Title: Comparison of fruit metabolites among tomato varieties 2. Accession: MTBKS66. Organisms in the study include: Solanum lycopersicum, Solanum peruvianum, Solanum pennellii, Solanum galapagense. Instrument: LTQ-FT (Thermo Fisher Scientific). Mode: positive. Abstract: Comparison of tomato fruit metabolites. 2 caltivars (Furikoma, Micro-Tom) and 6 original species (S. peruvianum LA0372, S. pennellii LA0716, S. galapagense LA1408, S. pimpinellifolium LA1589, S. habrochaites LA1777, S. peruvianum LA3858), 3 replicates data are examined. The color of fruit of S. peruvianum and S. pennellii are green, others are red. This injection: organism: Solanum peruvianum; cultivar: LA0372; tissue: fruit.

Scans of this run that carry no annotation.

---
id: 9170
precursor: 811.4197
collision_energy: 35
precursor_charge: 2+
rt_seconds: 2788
mz_array: [666.256, 667.095, 680.229, 680.914, 722.844, 723.508, 728.070, 736.768, 737.474, 788.487, 793.999, 802.103, 1065.311, 1066.450, 1164.597, 1165.586, 1166.520, 1222.503]
intensity_array: [11, 5, 47, 23, 12, 4, 7, 100, 38, 23, 10, 4, 4, 7, 9, 17, 7, 9]

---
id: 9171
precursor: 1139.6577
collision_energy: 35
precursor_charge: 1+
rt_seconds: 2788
mz_array: [1010.455, 1081.556, 1121.541]
intensity_array: [4, 100, 36]

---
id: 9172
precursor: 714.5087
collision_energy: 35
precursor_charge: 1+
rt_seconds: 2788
mz_array: [573.421]
intensity_array: [100]

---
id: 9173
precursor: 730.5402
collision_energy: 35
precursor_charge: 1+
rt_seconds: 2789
mz_array: [468.303, 500.529, 502.436, 504.391, 507.355, 544.364, 553.356, 589.314, 669.674, 683.972, 689.373, 707.215, 709.685, 712.627, 713.391, 714.691, 721.183]
intensity_array: [5, 17, 15, 8, 5, 8, 6, 100, 5, 4, 29, 19, 5, 18, 4, 5, 17]

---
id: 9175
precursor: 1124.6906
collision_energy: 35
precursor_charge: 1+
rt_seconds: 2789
mz_array: [995.576, 1066.553, 1096.616, 1106.545]
intensity_array: [6, 100, 4, 24]

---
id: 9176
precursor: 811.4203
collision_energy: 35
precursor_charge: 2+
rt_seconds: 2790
mz_array: [666.206, 680.256, 680.965, 723.059, 728.551, 736.830, 737.529, 788.552, 793.440, 1065.590, 1066.476, 1164.417, 1165.516, 1222.472]
intensity_array: [13, 51, 14, 13, 4, 100, 26, 22, 6, 4, 6, 10, 20, 8]

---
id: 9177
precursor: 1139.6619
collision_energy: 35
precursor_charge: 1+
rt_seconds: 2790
mz_array: [1010.466, 1081.535, 1121.555]
intensity_array: [4, 100, 41]

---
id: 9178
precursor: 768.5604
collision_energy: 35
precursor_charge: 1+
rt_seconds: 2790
mz_array: [627.496]
intensity_array: [100]

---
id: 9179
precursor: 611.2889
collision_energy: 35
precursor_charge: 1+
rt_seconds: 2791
mz_array: [195.096, 196.106, 236.036, 237.167, 366.229, 367.218, 369.268, 370.182, 397.205, 398.254, 399.265, 436.232, 437.167, 438.238, 448.238, 449.267, 450.215, 579.255]
intensity_array: [10, 9, 7, 6, 10, 10, 7, 7, 28, 64, 88, 7, 9, 13, 11, 56, 100, 40]

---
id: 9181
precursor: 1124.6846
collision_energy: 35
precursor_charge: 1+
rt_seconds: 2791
mz_array: [995.453, 1038.594, 1065.955, 1066.618, 1106.593]
intensity_array: [9, 4, 22, 100, 29]

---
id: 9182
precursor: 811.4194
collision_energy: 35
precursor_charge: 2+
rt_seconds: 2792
mz_array: [666.397, 680.241, 681.006, 722.789, 723.525, 736.753, 737.491, 788.520, 793.140, 793.891, 802.154, 1065.703, 1066.500, 1164.484, 1165.475, 1166.574, 1222.520]
intensity_array: [16, 50, 16, 16, 5, 100, 35, 22, 4, 8, 7, 5, 7, 9, 17, 7, 10]

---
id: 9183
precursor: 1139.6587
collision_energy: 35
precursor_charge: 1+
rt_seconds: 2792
mz_array: [1010.596, 1081.553, 1121.560]
intensity_array: [5, 100, 37]
